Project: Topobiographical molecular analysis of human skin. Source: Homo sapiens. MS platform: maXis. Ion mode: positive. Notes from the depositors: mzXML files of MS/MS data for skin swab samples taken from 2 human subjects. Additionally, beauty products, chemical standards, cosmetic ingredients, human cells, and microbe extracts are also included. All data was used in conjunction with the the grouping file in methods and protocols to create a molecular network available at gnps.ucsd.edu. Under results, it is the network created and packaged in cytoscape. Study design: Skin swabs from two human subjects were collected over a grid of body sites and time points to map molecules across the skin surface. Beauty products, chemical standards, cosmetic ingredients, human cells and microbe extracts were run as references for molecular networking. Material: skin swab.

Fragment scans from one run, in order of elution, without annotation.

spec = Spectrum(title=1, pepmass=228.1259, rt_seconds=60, msms=[(95.0840, 0.583), (108.9115, 0.383), (123.0446, 0.317), (124.9508, 0.317), (144.0986, 0.317), (153.0519, 0.433), (153.1257, 0.433), (158.9568, 0.333), (161.9561, 0.333), (163.1145, 0.317), (163.9403, 0.350), (166.1091, 0.350), (167.9127, 0.317), (181.9501, 0.317), (183.1145, 1.000), (195.0936, 0.400), (206.0083, 0.333), (226.0697, 0.433)])

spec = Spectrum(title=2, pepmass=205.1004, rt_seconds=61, msms=[(91.0516, 0.101), (102.0534, 0.202), (113.0611, 0.054), (114.0507, 0.062), (115.0569, 0.075), (117.0553, 0.054), (118.0651, 0.087), (132.0816, 0.056), (143.0752, 0.070), (144.0794, 0.119), (145.9338, 0.062), (146.0604, 0.501), (159.0926, 0.070), (170.1169, 0.324), (188.0711, 1.000), (188.1280, 0.404), (189.0732, 0.109), (189.1300, 0.119)])

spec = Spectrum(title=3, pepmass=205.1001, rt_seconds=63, msms=[(115.0509, 0.068), (118.0650, 0.160), (126.0996, 0.042), (128.0634, 0.064), (130.0654, 0.069), (131.8688, 0.039), (132.0819, 0.063), (144.0016, 0.039), (144.0819, 0.094), (145.0853, 0.083), (146.0611, 0.118), (159.0891, 0.057), (163.9415, 0.057), (170.1198, 0.044), (186.9564, 0.118), (188.0710, 1.000), (188.1278, 0.193), (189.0733, 0.154)])

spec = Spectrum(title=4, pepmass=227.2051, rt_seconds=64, msms=[(103.0736, 0.682), (107.0871, 0.568), (123.9482, 0.545), (143.1122, 0.500), (143.9960, 0.477), (145.9312, 0.455), (149.0593, 0.727), (153.1250, 0.955), (163.9356, 0.523), (181.0918, 0.545), (181.9529, 1.000), (184.9865, 0.477), (193.1241, 0.568), (196.9362, 0.477), (207.1369, 0.545), (211.1102, 0.477), (225.1087, 0.955), (227.2040, 0.477)])

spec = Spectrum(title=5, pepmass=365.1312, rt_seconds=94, msms=[(120.9738, 0.077), (167.0611, 0.057), (169.0792, 0.057), (179.1839, 0.060), (219.0347, 0.060), (232.0605, 0.060), (232.1060, 0.068), (285.2770, 0.071), (293.1310, 0.065), (301.1433, 0.074), (319.0101, 0.060), (327.1685, 0.060), (335.9034, 0.065), (341.1893, 0.113), (342.1742, 0.060), (345.0931, 0.060), (363.1622, 0.074), (365.1334, 1.000)])

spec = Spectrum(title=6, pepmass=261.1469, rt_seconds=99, msms=[(99.0435, 0.767), (132.1035, 0.977), (143.9949, 0.465), (149.1346, 0.489), (151.1102, 0.489), (152.9930, 0.465), (157.0326, 0.558), (157.0974, 0.558), (194.9465, 0.465), (198.1133, 1.000), (199.0905, 0.558), (209.1525, 0.465), (217.0730, 0.489), (231.0109, 0.465), (239.0942, 0.512), (244.9403, 0.465), (245.0797, 0.465), (259.1112, 0.465)])

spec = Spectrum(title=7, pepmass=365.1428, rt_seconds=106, msms=[(149.0277, 0.422), (167.0701, 1.000), (183.0636, 0.444), (226.0487, 0.422), (238.0530, 0.578), (243.0978, 0.489), (271.9244, 0.489), (285.1125, 0.422), (303.0853, 0.422), (319.1617, 0.311), (320.2505, 0.422), (322.1318, 0.489), (324.1833, 0.422), (341.1846, 1.000)])

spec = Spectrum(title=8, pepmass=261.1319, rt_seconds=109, msms=[(110.0744, 0.054), (136.0753, 0.054), (143.9960, 0.092), (146.9937, 0.060), (156.9902, 0.066), (174.0792, 0.054), (196.9419, 0.063), (200.0988, 0.057), (205.0962, 0.057), (208.0136, 0.043), (209.0960, 0.063), (218.0590, 0.063), (220.0840, 0.060), (221.0446, 0.054), (261.1312, 1.000)])

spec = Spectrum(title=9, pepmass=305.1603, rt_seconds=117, msms=[(97.0610, 0.055), (122.0345, 0.066), (123.0711, 0.055), (132.0836, 0.055), (137.0584, 0.240), (138.0701, 0.055), (149.9856, 0.072), (151.0402, 0.091), (153.0249, 0.066), (153.0692, 0.055), (155.0606, 0.061), (157.0674, 0.063), (157.1248, 0.063), (214.0874, 0.055), (223.1617, 0.072), (249.0464, 0.066), (284.0897, 0.061), (305.1560, 1.000)])

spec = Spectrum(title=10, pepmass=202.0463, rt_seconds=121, msms=[(102.0356, 0.022), (111.0822, 0.021), (115.9803, 0.038), (116.0481, 0.023), (117.0440, 0.026), (123.0844, 0.036), (131.0604, 0.118), (141.0935, 0.027), (143.9961, 0.022), (144.0629, 0.024), (155.1053, 0.032), (156.9825, 0.023), (159.9700, 0.024), (163.9375, 0.023), (175.0324, 0.041), (184.0712, 0.022), (200.2020, 0.024), (202.0442, 1.000)])

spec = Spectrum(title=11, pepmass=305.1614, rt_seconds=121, msms=[(111.9787, 0.070), (122.0344, 0.083), (137.0625, 0.127), (141.0719, 0.061), (144.0605, 0.061), (152.0624, 0.064), (158.0807, 0.070), (160.1346, 0.061), (171.0966, 0.076), (185.0787, 0.070), (193.9208, 0.076), (205.0935, 0.105), (221.1467, 0.061), (249.0422, 0.061), (255.9957, 0.067), (264.9120, 0.061), (286.1073, 0.061), (305.1575, 1.000)])

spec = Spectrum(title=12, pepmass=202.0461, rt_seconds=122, msms=[(91.0385, 0.014), (99.0426, 0.014), (103.0422, 0.016), (104.0488, 0.034), (106.9946, 0.020), (117.9352, 0.014), (118.0506, 0.013), (121.0504, 0.014), (123.0824, 0.014), (131.0600, 0.144), (134.0040, 0.024), (139.0718, 0.014), (143.0618, 0.029), (157.0600, 0.014), (175.0328, 0.069), (180.0233, 0.016), (181.9486, 0.016), (202.0437, 1.000)])

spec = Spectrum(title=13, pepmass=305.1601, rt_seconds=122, msms=[(94.0382, 0.063), (115.0479, 0.061), (122.0365, 0.084), (132.0836, 0.061), (137.0613, 0.340), (138.0608, 0.095), (144.0700, 0.061), (146.0623, 0.058), (205.0968, 0.063), (212.1168, 0.055), (222.1886, 0.063), (236.0268, 0.061), (249.0359, 0.092), (268.2033, 0.063), (274.1158, 0.066), (285.2776, 0.104), (303.0475, 0.058), (305.1567, 1.000)])

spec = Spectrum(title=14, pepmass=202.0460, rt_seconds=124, msms=[(104.0471, 0.029), (118.0484, 0.019), (122.0015, 0.022), (131.0609, 0.111), (132.0644, 0.041), (140.1047, 0.041), (141.0600, 0.019), (142.0606, 0.025), (142.9458, 0.027), (143.0597, 0.022), (152.0182, 0.022), (156.1394, 0.024), (162.0549, 0.020), (174.0792, 0.020), (175.0319, 0.120), (176.0379, 0.020), (190.1408, 0.020), (202.0437, 1.000)])

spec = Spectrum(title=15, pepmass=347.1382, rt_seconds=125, msms=[(95.0172, 0.122), (110.0369, 0.228), (125.0580, 0.134), (130.9754, 0.094), (139.0403, 0.106), (153.0537, 0.199), (155.0424, 0.094), (183.0368, 0.098), (185.0804, 1.000), (186.0884, 0.183), (193.0535, 0.102), (195.1075, 0.102), (203.1221, 0.089), (211.0759, 0.094), (227.1832, 0.089), (275.1028, 0.102), (329.0701, 0.094), (347.1353, 0.110)])

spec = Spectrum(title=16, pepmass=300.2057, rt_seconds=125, msms=[(122.0345, 0.132), (133.0871, 0.570), (135.1132, 0.186), (137.0596, 0.678), (149.1193, 0.141), (149.1371, 0.107), (152.0575, 0.165), (171.1030, 0.153), (177.1148, 0.132), (195.1770, 0.112), (239.2362, 0.161), (257.2480, 1.000), (258.2501, 0.124), (259.0705, 0.112), (259.1513, 0.112), (275.2549, 0.169), (283.1761, 0.731), (285.0422, 0.107)])

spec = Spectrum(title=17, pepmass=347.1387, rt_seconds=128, msms=[(95.0502, 0.098), (110.0371, 0.247), (111.0466, 0.102), (125.0615, 0.281), (127.0381, 0.157), (138.0235, 0.102), (139.0377, 0.213), (141.0979, 0.098), (149.1250, 0.098), (153.0536, 0.328), (169.0959, 0.098), (185.0811, 1.000), (186.0852, 0.170), (211.0787, 0.157), (216.1491, 0.102), (259.0266, 0.098), (299.1974, 0.098), (334.1896, 0.119)])

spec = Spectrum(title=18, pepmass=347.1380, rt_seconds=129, msms=[(110.0357, 0.152), (125.0601, 0.208), (127.0407, 0.068), (139.0390, 0.061), (142.0702, 0.054), (153.0571, 0.194), (154.0603, 0.075), (155.0328, 0.056), (155.0666, 0.080), (170.0572, 0.159), (177.1116, 0.061), (185.0816, 1.000), (186.0854, 0.105), (201.1190, 0.059), (214.1196, 0.068), (223.0695, 0.061), (327.2123, 0.075), (328.1994, 0.112)])

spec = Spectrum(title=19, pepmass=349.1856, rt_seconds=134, msms=[(105.0682, 0.067), (120.0811, 0.077), (124.0546, 0.077), (125.0614, 0.128), (139.0397, 0.151), (149.0230, 0.096), (166.0297, 0.087), (185.0803, 0.311), (189.1142, 0.074), (195.0649, 0.067), (231.0834, 0.080), (251.0881, 0.112), (252.1086, 0.067), (253.1217, 0.070), (303.0267, 0.067), (314.1322, 0.077), (316.1545, 0.083), (349.1826, 1.000)])

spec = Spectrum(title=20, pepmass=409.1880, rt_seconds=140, msms=[(124.0436, 0.062), (140.0348, 0.057), (141.0506, 0.055), (143.1029, 0.057), (183.1418, 0.062), (188.1258, 0.065), (196.0724, 0.060), (228.1312, 0.062), (278.1033, 0.055), (316.7135, 0.060), (335.6596, 0.070), (340.2134, 0.057), (341.9391, 0.068), (391.2173, 0.068), (393.6868, 0.055), (407.0126, 0.057), (407.1129, 0.062), (409.1833, 1.000)])

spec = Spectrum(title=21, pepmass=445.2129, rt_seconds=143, msms=[(84.1002, 0.026), (133.0999, 0.028), (145.1008, 0.043), (147.0791, 0.043), (149.0981, 0.040), (150.0585, 0.025), (181.1024, 0.029), (196.0889, 0.039), (212.1137, 0.051), (217.1230, 0.056), (219.1317, 0.033), (235.1308, 0.027), (247.1326, 0.164), (265.1439, 1.000), (266.1470, 0.147), (267.1495, 0.052), (402.1932, 0.027), (443.2622, 0.033)])

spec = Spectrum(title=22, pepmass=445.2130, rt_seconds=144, msms=[(92.0580, 0.072), (119.0838, 0.175), (127.0350, 0.072), (131.0846, 0.075), (134.0697, 0.072), (142.0771, 0.084), (147.0805, 0.117), (159.0879, 0.081), (175.0736, 0.084), (199.1083, 0.102), (217.1236, 0.096), (247.1338, 0.367), (265.1434, 1.000), (266.1471, 0.370), (267.1493, 0.105), (280.1425, 0.078), (362.1248, 0.075), (384.8646, 0.090)])

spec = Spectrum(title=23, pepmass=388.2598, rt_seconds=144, msms=[(110.0715, 0.109), (129.1009, 0.093), (133.0851, 0.343), (149.0213, 0.145), (175.1168, 0.093), (177.1090, 0.149), (190.1270, 0.137), (195.0824, 0.097), (199.0679, 0.101), (207.1375, 0.137), (209.1503, 0.093), (251.0981, 0.101), (272.1343, 0.109), (323.0960, 0.121), (324.6596, 0.109), (327.2102, 0.101), (371.2279, 1.000), (372.2335, 0.181)])

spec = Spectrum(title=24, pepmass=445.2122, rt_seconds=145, msms=[(121.1007, 0.046), (134.0881, 0.036), (153.0874, 0.036), (158.0749, 0.055), (159.0757, 0.039), (161.0959, 0.055), (175.0760, 0.036), (199.1110, 0.042), (217.1195, 0.070), (229.1237, 0.057), (235.1359, 0.086), (242.1473, 0.057), (247.1324, 0.276), (265.1437, 1.000), (266.1482, 0.131), (267.1533, 0.039), (314.1780, 0.055), (429.4623, 0.038)])

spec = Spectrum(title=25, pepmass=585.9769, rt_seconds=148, msms=[(129.1029, 0.103), (181.0537, 0.198), (199.0682, 0.146), (215.1037, 0.103), (253.0865, 0.158), (263.1471, 0.138), (283.1513, 0.126), (325.1625, 0.130), (327.1763, 0.123), (333.1693, 0.107), (344.0860, 0.119), (376.1279, 0.107), (390.2154, 0.107), (480.2252, 0.130), (581.7800, 0.107), (583.2195, 0.111), (584.2644, 0.119), (585.9709, 1.000)])

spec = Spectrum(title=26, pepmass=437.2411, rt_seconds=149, msms=[(106.0517, 0.126), (126.0511, 0.113), (129.1042, 0.100), (141.0365, 0.081), (155.0912, 0.084), (186.1234, 0.117), (201.1254, 0.110), (210.1122, 0.100), (253.0919, 0.117), (401.1897, 0.097), (413.4742, 0.084), (418.8619, 0.104), (430.9809, 0.104), (434.8106, 0.084), (434.9799, 0.311), (435.2243, 0.188), (435.4787, 0.230), (437.2357, 1.000)])

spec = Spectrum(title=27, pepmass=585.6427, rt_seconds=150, msms=[(129.1042, 0.071), (181.0505, 0.058), (187.1074, 0.062), (189.0911, 0.065), (229.1172, 0.058), (263.1470, 0.055), (298.1392, 0.062), (310.1702, 0.049), (316.2148, 0.048), (340.1438, 0.057), (341.1850, 0.090), (351.1398, 0.065), (424.7270, 0.049), (550.3087, 0.071), (551.3445, 0.055), (582.8093, 0.051), (583.1156, 0.049), (585.6374, 1.000)])

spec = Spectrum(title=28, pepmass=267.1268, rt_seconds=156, msms=[(115.0546, 0.192), (128.0596, 0.110), (129.0718, 0.107), (130.0737, 0.107), (141.0678, 0.116), (142.0736, 0.101), (155.0596, 0.126), (161.0643, 0.123), (173.0604, 0.101), (187.0761, 0.189), (188.0834, 0.107), (189.0885, 0.113), (205.0894, 0.091), (219.1031, 0.138), (237.1136, 0.101), (249.1110, 1.000), (250.1156, 0.242), (265.1400, 0.409)])

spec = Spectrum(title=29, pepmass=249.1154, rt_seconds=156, msms=[(102.0476, 0.111), (115.0524, 0.145), (121.0635, 0.111), (128.0624, 0.170), (131.0862, 0.149), (158.0732, 0.162), (159.0795, 0.132), (189.0890, 0.315), (191.0686, 0.128), (204.0765, 0.230), (217.0854, 0.166), (217.1422, 0.174), (219.1012, 0.149), (221.1160, 0.119), (231.1042, 0.145), (232.1045, 0.115), (234.0912, 0.136), (249.1132, 1.000)])

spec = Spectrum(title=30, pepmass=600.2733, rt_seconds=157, msms=[(159.0834, 0.084), (173.0995, 0.095), (187.0755, 0.178), (214.7920, 0.084), (219.1011, 0.167), (231.0985, 0.084), (233.1097, 0.084), (249.1117, 1.000), (250.1159, 0.120), (251.1274, 0.087), (267.1232, 0.669), (268.1248, 0.171), (295.1155, 0.095), (319.0954, 0.113), (347.0719, 0.091), (365.1474, 0.156), (478.5679, 0.102), (505.8015, 0.087)])

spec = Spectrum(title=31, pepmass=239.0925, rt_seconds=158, msms=[(97.0668, 0.068), (109.0921, 0.060), (115.0497, 0.060), (122.0398, 0.068), (123.0809, 0.104), (129.0688, 0.098), (141.0948, 0.060), (145.0692, 0.057), (150.0367, 0.068), (161.1071, 0.057), (169.1490, 0.060), (205.1303, 0.060), (206.0882, 0.060), (207.1029, 0.060), (221.0800, 0.068), (224.0445, 0.074), (237.1124, 0.087), (239.0896, 1.000)])

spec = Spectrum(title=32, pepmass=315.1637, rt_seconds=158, msms=[(105.0347, 0.156), (110.1036, 0.073), (146.0622, 0.080), (149.0582, 0.177), (157.1381, 0.073), (192.0867, 0.092), (194.0692, 0.104), (203.1561, 0.070), (208.1167, 0.076), (211.0737, 0.159), (225.0911, 0.092), (226.0957, 0.073), (235.0899, 0.076), (261.1875, 0.073), (270.1276, 0.095), (279.1397, 1.000), (280.1407, 0.208), (301.1526, 0.122)])

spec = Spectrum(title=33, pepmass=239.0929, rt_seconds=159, msms=[(91.0593, 0.445), (112.0838, 0.422), (115.0542, 0.422), (118.0656, 0.445), (127.0508, 0.422), (161.0945, 0.578), (173.0629, 0.556), (192.1032, 0.489), (197.0283, 0.422), (197.0981, 0.533), (204.1832, 0.533), (205.1275, 0.511), (215.0513, 0.422), (217.0824, 0.489), (219.1005, 1.000), (220.0982, 0.489), (223.0962, 0.533), (237.1122, 0.422)])

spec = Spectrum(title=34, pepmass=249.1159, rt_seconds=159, msms=[(115.0539, 0.098), (123.0799, 0.044), (128.0597, 0.074), (129.0668, 0.046), (131.0800, 0.044), (141.0700, 0.054), (144.0535, 0.044), (145.0623, 0.044), (161.0995, 0.048), (173.0623, 0.059), (183.1820, 0.041), (187.0764, 0.078), (188.0411, 0.044), (191.0750, 0.054), (204.0693, 0.041), (230.1139, 0.043), (231.0991, 0.057), (249.1128, 1.000)])

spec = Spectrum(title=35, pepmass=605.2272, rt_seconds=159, msms=[(110.0598, 0.058), (127.0418, 0.069), (156.8905, 0.069), (167.0636, 0.061), (182.9991, 0.061), (189.1114, 0.061), (199.1409, 0.061), (234.0972, 0.064), (243.1599, 0.061), (250.1192, 0.069), (305.1657, 0.066), (307.1590, 0.064), (407.1942, 0.064), (470.7883, 0.072), (472.1395, 0.061), (565.7215, 0.061), (602.7087, 0.064), (605.2231, 1.000)])

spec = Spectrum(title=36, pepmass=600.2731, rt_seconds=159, msms=[(128.0612, 0.048), (129.0694, 0.082), (131.0828, 0.067), (153.0667, 0.063), (159.0800, 0.100), (172.0526, 0.050), (187.0742, 0.087), (189.0894, 0.048), (201.0871, 0.050), (204.0798, 0.078), (218.0883, 0.063), (221.1182, 0.048), (231.1020, 0.048), (249.1125, 1.000), (250.1128, 0.371), (252.1831, 0.050), (267.1239, 0.432), (268.1267, 0.163)])

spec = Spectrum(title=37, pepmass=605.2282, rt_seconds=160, msms=[(110.0691, 0.073), (119.0506, 0.102), (130.0759, 0.076), (173.0995, 0.067), (181.0477, 0.121), (223.0755, 0.067), (238.0899, 0.067), (249.1101, 0.105), (251.1176, 0.257), (267.1212, 0.089), (313.1638, 0.070), (388.1714, 0.073), (444.1294, 0.070), (444.2426, 0.070), (510.6151, 0.083), (567.2642, 0.083), (596.2982, 0.083), (605.2195, 1.000)])

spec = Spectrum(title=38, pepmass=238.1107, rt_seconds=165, msms=[(103.0538, 0.170), (109.0651, 0.083), (110.1057, 0.077), (120.0815, 1.000), (128.0477, 0.087), (155.1071, 0.070), (166.0848, 0.260), (176.0759, 0.070), (184.1089, 0.077), (191.0576, 0.077), (192.1024, 0.723), (193.0607, 0.083), (193.1040, 0.227), (194.1107, 0.070), (198.0371, 0.070), (207.1171, 0.073), (229.0961, 0.077), (238.1092, 0.110)])

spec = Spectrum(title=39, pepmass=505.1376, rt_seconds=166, msms=[(129.1028, 0.069), (133.0611, 0.065), (177.1089, 0.062), (241.0842, 0.062), (251.1220, 0.088), (267.1459, 0.082), (286.0904, 0.075), (327.1003, 0.069), (341.1344, 0.072), (343.1091, 0.062), (344.1115, 0.075), (346.1762, 0.062), (375.2412, 0.062), (439.0617, 0.065), (500.2812, 0.069), (502.1148, 0.082), (503.2829, 0.069), (505.1311, 1.000)])

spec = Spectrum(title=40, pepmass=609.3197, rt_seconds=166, msms=[(125.0708, 0.590), (138.0515, 0.667), (168.0751, 0.590), (203.0259, 0.616), (209.0989, 0.590), (241.0286, 0.616), (242.1163, 0.616), (260.0899, 0.616), (303.0476, 0.974), (365.1349, 0.744), (500.3213, 0.667), (502.8281, 0.616), (556.6270, 0.616), (594.2998, 0.667), (594.9737, 0.667), (607.2347, 1.000), (607.2963, 0.616), (607.7815, 0.667)])

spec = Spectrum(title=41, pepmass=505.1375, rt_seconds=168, msms=[(94.9766, 0.043), (121.0592, 0.047), (151.0492, 0.051), (161.1274, 0.045), (181.0517, 0.075), (202.0865, 0.041), (209.1518, 0.051), (213.1812, 0.045), (216.0644, 0.041), (219.1526, 0.045), (261.1139, 0.041), (265.1418, 0.041), (283.1691, 0.051), (291.0111, 0.045), (317.1843, 0.045), (432.1001, 0.057), (500.5350, 0.057), (505.1325, 1.000)])

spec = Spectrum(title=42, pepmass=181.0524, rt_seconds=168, msms=[(95.0174, 0.054), (97.9669, 0.096), (113.9628, 0.047), (117.0376, 0.057), (125.0585, 0.061), (134.1066, 0.047), (137.0233, 0.052), (137.0442, 0.064), (137.1001, 0.047), (138.0282, 0.057), (139.0766, 0.049), (141.0908, 0.054), (147.0371, 0.054), (150.0587, 0.061), (153.0539, 0.138), (168.0520, 0.049), (171.0661, 0.059), (181.0498, 1.000)])

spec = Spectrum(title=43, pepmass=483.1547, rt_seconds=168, msms=[(97.0317, 0.103), (108.0199, 0.111), (125.0606, 0.115), (132.0517, 0.095), (137.0629, 0.107), (153.0540, 0.145), (171.0628, 0.145), (181.0497, 1.000), (182.0546, 0.240), (191.0797, 0.095), (199.0609, 0.141), (203.0693, 0.118), (231.0638, 0.298), (241.0764, 0.134), (249.0744, 0.145), (325.0798, 0.237), (343.0994, 0.328), (345.0956, 0.134)])

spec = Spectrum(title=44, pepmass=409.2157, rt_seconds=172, msms=[(113.0317, 0.095), (120.0811, 0.080), (131.0389, 0.128), (149.0448, 0.077), (163.1126, 0.084), (169.0844, 0.077), (175.0635, 0.150), (181.1237, 0.084), (185.1134, 0.226), (186.1241, 0.139), (201.0815, 0.153), (247.0853, 1.000), (248.0894, 0.077), (249.1007, 0.084), (265.0946, 0.193), (295.1633, 0.077), (330.6624, 0.088), (363.2128, 0.168)])

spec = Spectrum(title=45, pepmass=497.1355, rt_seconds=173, msms=[(120.0811, 0.094), (150.0659, 0.090), (153.0562, 0.169), (181.0495, 1.000), (192.0344, 0.094), (199.0617, 0.137), (211.0554, 0.094), (267.1573, 0.102), (289.0572, 0.094), (297.1203, 0.098), (297.1480, 0.165), (325.0855, 0.086), (329.1782, 0.098), (337.1046, 0.153), (339.1836, 0.098), (343.0994, 0.188), (418.2555, 0.094), (470.2967, 0.090)])

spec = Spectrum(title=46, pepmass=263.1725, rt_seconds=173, msms=[(105.0702, 0.033), (109.1010, 0.045), (126.0466, 0.035), (131.0355, 0.039), (135.0891, 0.032), (157.0558, 0.048), (182.1064, 1.000), (183.1113, 0.055), (184.1062, 0.055), (189.0212, 0.054), (201.0799, 0.044), (209.1516, 0.098), (217.0513, 0.033), (227.1636, 0.259), (228.1667, 0.085), (232.0368, 0.047), (235.0636, 0.062), (245.1450, 0.033)])

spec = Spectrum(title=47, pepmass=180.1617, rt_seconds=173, msms=[(89.0585, 0.093), (101.0432, 0.089), (101.0958, 0.127), (104.0334, 0.077), (107.0714, 0.535), (110.0452, 0.103), (119.0521, 0.190), (126.0425, 0.129), (128.0605, 0.095), (129.0227, 0.057), (147.0429, 0.135), (154.0745, 0.309), (161.0585, 0.083), (163.0270, 0.133), (163.1324, 1.000), (164.1377, 0.113), (175.0654, 0.119), (176.0664, 0.061)])

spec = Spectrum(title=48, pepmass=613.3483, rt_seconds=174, msms=[(125.0708, 0.085), (168.0751, 0.099), (216.0321, 0.081), (267.1550, 0.074), (303.0923, 0.095), (339.0919, 0.074), (346.1243, 0.074), (354.2496, 0.077), (369.2285, 0.257), (374.1481, 0.077), (396.9991, 0.088), (401.1136, 0.099), (451.2638, 0.074), (471.2457, 0.092), (561.7798, 0.085), (580.0542, 0.088), (610.3945, 0.081), (613.3409, 1.000)])

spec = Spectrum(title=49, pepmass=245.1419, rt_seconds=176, msms=[(101.0959, 0.072), (102.0999, 0.069), (107.0840, 0.157), (113.0627, 0.075), (125.0964, 0.689), (136.0823, 0.072), (143.1062, 0.206), (153.0274, 0.069), (153.0929, 0.091), (164.0299, 0.069), (171.1029, 0.572), (185.1132, 0.193), (187.0121, 0.075), (189.1109, 0.314), (227.1278, 0.242), (228.1221, 0.111), (229.1172, 0.072), (245.1395, 1.000)])

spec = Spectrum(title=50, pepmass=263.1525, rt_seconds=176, msms=[(97.1025, 0.055), (125.0959, 0.451), (135.0788, 0.064), (153.0885, 0.064), (171.1018, 0.430), (172.1048, 0.116), (182.1058, 0.068), (189.1121, 0.324), (191.1425, 0.050), (209.1535, 0.146), (227.1272, 1.000), (227.1620, 0.067), (228.1328, 0.098), (232.0423, 0.041), (235.0620, 0.070), (245.1384, 0.766), (246.1423, 0.122), (261.1215, 0.045)])

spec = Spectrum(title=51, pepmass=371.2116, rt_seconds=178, msms=[(105.0728, 0.115), (107.0841, 0.112), (115.0514, 0.093), (121.1001, 0.112), (133.1012, 1.000), (134.1064, 0.095), (135.0815, 0.081), (137.0947, 0.421), (149.1337, 0.169), (183.0178, 0.068), (185.1110, 0.090), (191.1427, 0.777), (192.1471, 0.137), (209.1548, 0.477), (274.1816, 0.088), (348.1652, 0.103), (356.2055, 0.073), (369.2201, 0.081)])

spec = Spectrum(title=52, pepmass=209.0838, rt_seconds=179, msms=[(103.0545, 0.114), (121.0649, 0.212), (131.0477, 0.079), (145.0291, 0.188), (146.0310, 0.093), (149.0593, 0.188), (151.0710, 0.088), (159.0498, 0.095), (169.0818, 0.072), (177.0544, 1.000), (178.0550, 0.128), (181.0489, 0.084), (181.0861, 0.093), (191.0703, 0.326), (191.1125, 0.098), (192.0751, 0.209), (194.0582, 0.084), (209.0816, 0.833)])

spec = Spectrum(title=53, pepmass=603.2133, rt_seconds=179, msms=[(109.0630, 0.618), (129.1095, 0.647), (254.1222, 0.647), (309.1158, 0.676), (331.1157, 1.000), (365.1959, 0.764), (375.1064, 0.735), (414.8430, 0.676), (425.1116, 0.647), (439.1408, 0.911), (440.1376, 0.647), (441.1470, 0.853), (468.1822, 0.647), (491.1625, 0.764), (519.1730, 0.647), (523.1898, 0.647), (594.2997, 0.794), (600.7067, 1.000)])

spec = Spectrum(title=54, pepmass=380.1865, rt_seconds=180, msms=[(115.0585, 0.068), (120.0789, 0.061), (121.0669, 0.058), (122.0718, 0.085), (125.0731, 0.066), (134.0582, 0.053), (149.0611, 0.092), (150.0661, 0.099), (166.0886, 0.061), (177.0957, 0.061), (180.1460, 0.056), (219.1510, 0.090), (247.1429, 0.092), (248.1391, 1.000), (249.1397, 0.211), (252.1327, 0.053), (274.1355, 0.058), (359.0971, 0.068)])

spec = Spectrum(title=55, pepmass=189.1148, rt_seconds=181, msms=[(97.1016, 0.208), (97.9680, 0.059), (98.1019, 0.076), (107.0859, 0.223), (125.0968, 1.000), (126.0354, 0.065), (126.0988, 0.109), (128.0612, 0.076), (135.0799, 0.109), (136.9511, 0.067), (143.1052, 0.120), (153.0914, 0.123), (155.1102, 0.056), (161.0577, 0.062), (161.1173, 0.067), (167.9807, 0.070), (171.1015, 0.284), (189.1109, 0.566)])

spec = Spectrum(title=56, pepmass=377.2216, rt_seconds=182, msms=[(97.1031, 0.078), (125.0963, 0.149), (153.0963, 0.044), (171.1018, 0.871), (172.1035, 0.112), (173.0734, 0.033), (178.0945, 0.030), (189.1129, 1.000), (190.1126, 0.129), (194.0980, 0.038), (206.0683, 0.031), (230.1203, 0.034), (248.1427, 0.060), (311.1231, 0.046), (323.1779, 0.033), (335.1533, 0.031), (375.1600, 0.046), (375.1933, 0.039)])

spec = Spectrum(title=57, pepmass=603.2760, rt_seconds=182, msms=[(153.0189, 0.038), (171.0330, 0.046), (209.0483, 0.197), (210.0506, 0.051), (227.0598, 0.209), (228.0612, 0.068), (231.0592, 0.049), (245.0704, 0.378), (246.0729, 0.063), (263.0808, 0.184), (264.0865, 0.045), (413.2681, 0.044), (415.1638, 1.000), (416.1687, 0.260), (417.1711, 0.041), (419.1572, 0.034), (433.1754, 0.074), (584.2902, 0.036)])

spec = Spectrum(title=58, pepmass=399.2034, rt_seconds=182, msms=[(133.0243, 0.041), (144.0557, 0.046), (167.0648, 0.067), (185.1192, 0.065), (211.0945, 1.000), (212.0995, 0.140), (217.0877, 0.119), (239.1207, 0.046), (253.1565, 0.046), (259.0651, 0.085), (260.0622, 0.064), (319.1167, 0.042), (321.1764, 0.041), (325.1005, 0.041), (379.2224, 0.044), (383.1631, 0.143), (396.2191, 0.112), (397.2080, 0.074)])

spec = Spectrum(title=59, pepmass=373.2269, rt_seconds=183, msms=[(95.0867, 0.067), (109.1014, 0.215), (119.0860, 0.154), (133.1006, 0.151), (135.1167, 0.396), (149.0569, 0.059), (151.1112, 0.055), (165.1632, 0.062), (175.1470, 0.271), (179.0688, 0.094), (185.1133, 0.087), (191.1439, 0.136), (193.1585, 0.321), (194.1618, 0.099), (211.1689, 1.000), (212.1739, 0.238), (303.0750, 0.067), (333.0854, 0.071)])

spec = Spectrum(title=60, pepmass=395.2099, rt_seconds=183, msms=[(108.0170, 0.044), (120.0789, 0.044), (123.0468, 0.055), (162.0700, 0.046), (167.0713, 0.048), (175.1510, 0.044), (177.0929, 0.050), (203.0257, 0.063), (214.9784, 0.048), (224.1100, 0.046), (233.0730, 0.046), (241.1335, 0.046), (259.0648, 0.046), (311.6703, 0.050), (331.2374, 0.046), (393.1501, 0.050), (393.1930, 0.100), (395.2050, 1.000)])

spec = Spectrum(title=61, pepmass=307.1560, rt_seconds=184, msms=[(120.0810, 0.056), (129.0643, 0.062), (133.0839, 0.054), (135.1191, 0.051), (149.1321, 0.051), (177.1273, 0.054), (207.0683, 0.062), (211.1767, 0.067), (223.0754, 0.051), (239.1094, 0.059), (240.0326, 0.062), (246.1202, 0.051), (247.0869, 0.118), (289.1432, 0.046), (292.1582, 0.054), (305.1345, 0.059), (307.1515, 1.000)])

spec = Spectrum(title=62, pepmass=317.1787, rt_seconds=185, msms=[(107.0492, 1.000), (108.0520, 0.125), (133.0641, 0.264), (134.0674, 0.071), (147.0797, 0.180), (149.0614, 0.133), (159.0821, 0.049), (161.0968, 0.082), (176.1180, 0.067), (180.0899, 0.054), (183.0986, 0.054), (187.1130, 0.169), (188.1157, 0.064), (237.1646, 0.092), (253.0710, 0.073), (255.1673, 0.075), (281.1564, 0.062), (315.1557, 0.052)])

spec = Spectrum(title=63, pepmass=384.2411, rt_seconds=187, msms=[(124.0812, 0.073), (125.0976, 0.076), (153.0964, 0.123), (181.1268, 0.076), (218.0533, 0.088), (232.1486, 0.066), (235.1145, 0.066), (270.0756, 0.101), (281.1420, 0.079), (300.1680, 0.069), (301.1678, 0.069), (321.0840, 0.069), (324.0334, 0.076), (358.2088, 0.073), (381.1797, 0.183), (382.2168, 0.230), (382.6995, 0.073), (384.2355, 1.000)])

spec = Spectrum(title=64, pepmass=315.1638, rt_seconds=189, msms=[(75.0433, 0.055), (106.0712, 0.062), (107.0493, 1.000), (108.0510, 0.179), (121.0657, 0.119), (131.0460, 0.071), (133.0648, 0.684), (149.0616, 0.112), (166.0897, 0.067), (177.0891, 0.096), (191.1045, 0.154), (193.0994, 0.062), (207.1400, 0.069), (210.1525, 0.057), (259.1065, 0.060), (267.0918, 0.089), (270.0624, 0.057), (297.1476, 0.083)])

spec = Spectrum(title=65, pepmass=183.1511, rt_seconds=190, msms=[(97.9877, 0.098), (99.0435, 0.107), (105.0702, 0.098), (108.0729, 0.134), (109.1046, 0.103), (111.0423, 0.161), (113.9608, 0.174), (123.0451, 0.223), (127.0441, 0.098), (137.0954, 0.103), (141.9580, 0.152), (145.0836, 0.103), (155.0694, 0.107), (156.1377, 1.000), (157.1429, 0.491), (163.1261, 0.103), (181.0508, 0.322), (183.1515, 0.272)])

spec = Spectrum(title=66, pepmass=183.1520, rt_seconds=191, msms=[(138.0585, 0.135), (139.9807, 0.104), (140.9585, 0.099), (151.0540, 0.140), (153.0554, 0.095), (154.0843, 0.104), (156.1386, 1.000), (157.1399, 0.203), (159.9711, 0.167), (167.1125, 0.108), (173.9901, 0.095), (181.0491, 0.180), (181.0892, 0.099), (181.1200, 0.086), (183.1496, 0.455)])

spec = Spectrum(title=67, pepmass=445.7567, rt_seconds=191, msms=[(99.0474, 0.072), (163.0358, 0.069), (185.0786, 0.064), (199.1270, 0.066), (225.0039, 0.064), (233.0788, 1.000), (234.0809, 0.401), (234.1156, 0.122), (287.0833, 0.064), (337.7060, 0.077), (338.7042, 0.066), (408.0199, 0.066), (426.7393, 0.066), (435.2556, 0.135), (437.2348, 0.276), (437.7398, 0.143), (438.2287, 0.072), (443.2740, 0.096)])

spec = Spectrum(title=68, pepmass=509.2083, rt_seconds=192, msms=[(138.0336, 0.068), (140.0475, 0.165), (153.0548, 0.066), (181.0497, 1.000), (181.0823, 0.073), (182.0524, 0.234), (183.0538, 0.110), (199.0629, 0.108), (200.0651, 0.066), (227.1473, 0.066), (233.0761, 0.081), (257.0720, 0.068), (297.0313, 0.071), (325.0919, 0.228), (331.0604, 0.071), (341.1124, 0.066), (343.1050, 0.365), (344.1008, 0.152)])

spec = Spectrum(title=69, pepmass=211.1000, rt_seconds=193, msms=[(105.0336, 0.468), (106.0380, 0.040), (149.0604, 1.000), (150.0639, 0.135), (151.0650, 0.041), (177.1644, 0.023)])

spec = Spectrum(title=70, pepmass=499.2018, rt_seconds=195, msms=[(125.0605, 0.091), (145.0500, 0.071), (151.0392, 1.000), (152.0429, 0.252), (153.0528, 0.100), (154.0630, 0.115), (169.0506, 0.177), (185.0781, 0.299), (186.0870, 0.152), (243.1568, 0.064), (253.0665, 0.069), (295.0788, 0.282), (296.0842, 0.096), (313.0953, 0.150), (389.1513, 0.066), (470.7883, 0.066), (478.2286, 0.064), (496.6989, 0.061)])

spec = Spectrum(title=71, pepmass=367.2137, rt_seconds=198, msms=[(139.1116, 0.061), (153.0938, 0.061), (161.0567, 0.061), (190.1079, 0.068), (197.0228, 0.061), (205.0620, 0.068), (211.0583, 0.061), (242.0823, 0.068), (243.0979, 0.107), (251.1227, 0.288), (252.1187, 0.086), (267.1624, 0.068), (284.1667, 0.089), (309.1695, 0.261), (337.3662, 0.068), (365.1375, 0.598), (365.1909, 0.307), (367.2113, 1.000)])

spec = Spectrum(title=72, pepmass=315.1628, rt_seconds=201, msms=[(103.0522, 0.060), (105.0334, 0.050), (107.0495, 0.052), (115.0533, 0.110), (117.0668, 0.050), (132.0550, 0.065), (133.0655, 0.052), (149.0580, 0.098), (154.0793, 0.055), (155.0862, 0.068), (211.0752, 0.186), (212.0776, 0.060), (213.0879, 0.058), (214.0757, 0.050), (225.0888, 0.141), (241.0872, 0.083), (279.1373, 1.000), (280.1412, 0.193)])

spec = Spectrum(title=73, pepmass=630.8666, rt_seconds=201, msms=[(113.0563, 0.163), (148.0609, 0.185), (228.1280, 0.170), (253.1153, 0.185), (271.0891, 0.193), (280.1457, 0.244), (297.1556, 0.267), (298.1542, 0.237), (319.1876, 0.230), (427.0963, 0.289), (437.2370, 0.185), (462.2343, 0.170), (598.3173, 0.200), (619.8636, 0.185), (619.9082, 0.185), (628.4146, 0.230), (629.0697, 0.207), (630.8676, 1.000)])

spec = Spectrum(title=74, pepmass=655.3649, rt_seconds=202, msms=[(102.0536, 0.142), (227.0961, 0.137), (305.1482, 0.148), (337.1096, 0.202), (391.2286, 0.180), (393.2013, 0.164), (437.2342, 0.164), (458.2591, 0.148), (481.2633, 0.202), (520.1063, 0.137), (525.2925, 0.273), (594.8326, 0.142), (644.3622, 0.164), (644.8586, 0.246), (649.9997, 0.142), (652.3506, 0.257), (652.8749, 0.459), (653.3750, 1.000)])
